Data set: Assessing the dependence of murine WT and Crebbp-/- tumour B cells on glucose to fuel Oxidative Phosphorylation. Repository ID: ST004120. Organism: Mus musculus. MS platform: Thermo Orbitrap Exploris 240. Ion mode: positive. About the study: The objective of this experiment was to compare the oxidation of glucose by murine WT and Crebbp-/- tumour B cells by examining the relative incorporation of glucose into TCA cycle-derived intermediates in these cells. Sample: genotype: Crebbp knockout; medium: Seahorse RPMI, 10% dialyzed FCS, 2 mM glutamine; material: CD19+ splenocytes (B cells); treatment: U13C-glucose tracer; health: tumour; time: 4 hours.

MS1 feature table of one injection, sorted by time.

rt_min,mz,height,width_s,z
1.25,646.614,3.2e5,5,-
1.25,628.552,2.9e5,6,-
1.25,71.038,2.4e5,5,-
1.25,705.212,2.3e5,6,-
1.25,82.280,2.2e5,7,-
1.25,83.618,2.0e5,10,-
1.25,195.643,2.0e5,6,-
1.25,634.541,1.7e5,6,-
1.25,244.191,1.7e5,5,-
1.25,85.507,1.6e5,6,-
1.25,82.728,1.5e5,5,-
1.27,89.619,1.1e6,15,-
1.27,771.564,8.9e5,12,-
1.27,89.955,8.2e5,17,-
1.27,480.158,7.8e5,9,1
1.27,862.632,6.3e5,16,1
1.27,816.592,6.1e5,10,-
1.27,87.287,6.1e5,17,-
1.27,84.509,5.7e5,10,-
1.27,822.602,5.2e5,9,1
1.27,782.607,5.1e5,9,-
1.27,297.083,5.0e5,8,-
1.27,184.073,4.7e5,9,-
1.27,816.555,4.4e5,6,-
1.27,700.572,3.4e5,16,-
1.27,680.481,3.2e5,6,-
1.27,88.066,3.0e5,17,-
1.27,92.510,2.9e5,13,-
1.27,89.842,2.9e5,16,-
1.27,90.178,2.8e5,16,-
1.27,700.528,2.7e5,14,-
1.27,738.508,2.6e5,12,-
1.27,87.398,2.4e5,13,-
1.27,764.560,2.1e5,13,-
1.28,854.570,8.8e5,9,1
1.28,610.185,8.8e5,12,1
1.28,389.112,8.5e5,8,-
1.28,721.558,6.4e5,18,-
1.28,730.574,6.3e5,23,-
1.28,778.540,6.2e5,14,1
1.28,798.599,5.1e5,14,-
1.28,89.731,5.0e5,10,-
1.28,820.585,3.9e5,17,1
1.28,92.734,3.5e5,6,-
1.28,714.507,3.2e5,9,-
1.28,88.401,2.7e5,18,-
1.28,848.653,2.2e5,5,-
1.28,90.401,2.2e5,17,-
1.30,549.304,9.5e5,13,-
1.30,766.576,8.8e5,15,-
1.30,858.601,8.6e5,12,1
1.30,702.544,6.9e5,19,-
1.30,799.633,6.4e5,16,-
1.30,88.290,5.9e5,16,-
1.30,841.644,5.8e5,14,1
1.30,371.102,5.2e5,8,-
1.30,572.437,4.7e5,14,-
1.30,690.507,4.4e5,17,-
1.30,861.620,4.1e5,17,-
1.30,660.490,3.8e5,11,-
1.30,84.062,3.7e5,11,-
1.30,190.147,3.7e5,7,-
1.30,78.504,3.5e5,17,-
1.30,743.579,3.2e5,16,-
1.30,90.066,3.0e5,18,-
1.30,86.728,2.7e5,9,-
1.30,538.163,2.5e5,17,-
1.30,542.427,2.3e5,6,-
1.30,89.954,2.2e5,21,-
1.30,90.291,2.1e5,18,-
1.30,639.314,2.1e5,9,-
1.30,647.617,1.8e5,9,-
1.31,710.552,9.8e5,17,-
1.31,81.507,9.2e5,16,-
1.31,721.595,6.5e5,17,-
1.31,84.844,6.4e5,18,-
1.31,90.179,6.3e5,17,-
1.31,87.175,5.4e5,16,-
1.31,81.954,4.9e5,19,-
1.31,528.411,4.8e5,14,-
1.31,748.584,4.3e5,13,-
1.31,616.463,4.3e5,9,-
1.31,84.620,4.3e5,18,-
1.31,602.448,4.0e5,10,-
1.31,189.644,3.3e5,7,-
1.31,90.956,3.0e5,14,-
1.31,800.616,2.9e5,23,-
1.31,733.617,2.5e5,13,-
1.31,195.644,2.4e5,10,-
1.31,693.563,2.0e5,8,-
1.31,82.065,1.9e5,8,-
1.31,81.171,1.7e5,9,-
1.33,754.540,1.1e6,16,1
1.33,760.540,7.5e5,20,1
1.33,484.385,5.6e5,9,-
1.33,558.422,3.8e5,12,-
1.33,454.374,3.6e5,8,-
1.33,313.274,3.4e5,14,-
1.33,817.595,3.3e5,17,-
1.33,646.474,3.2e5,10,-
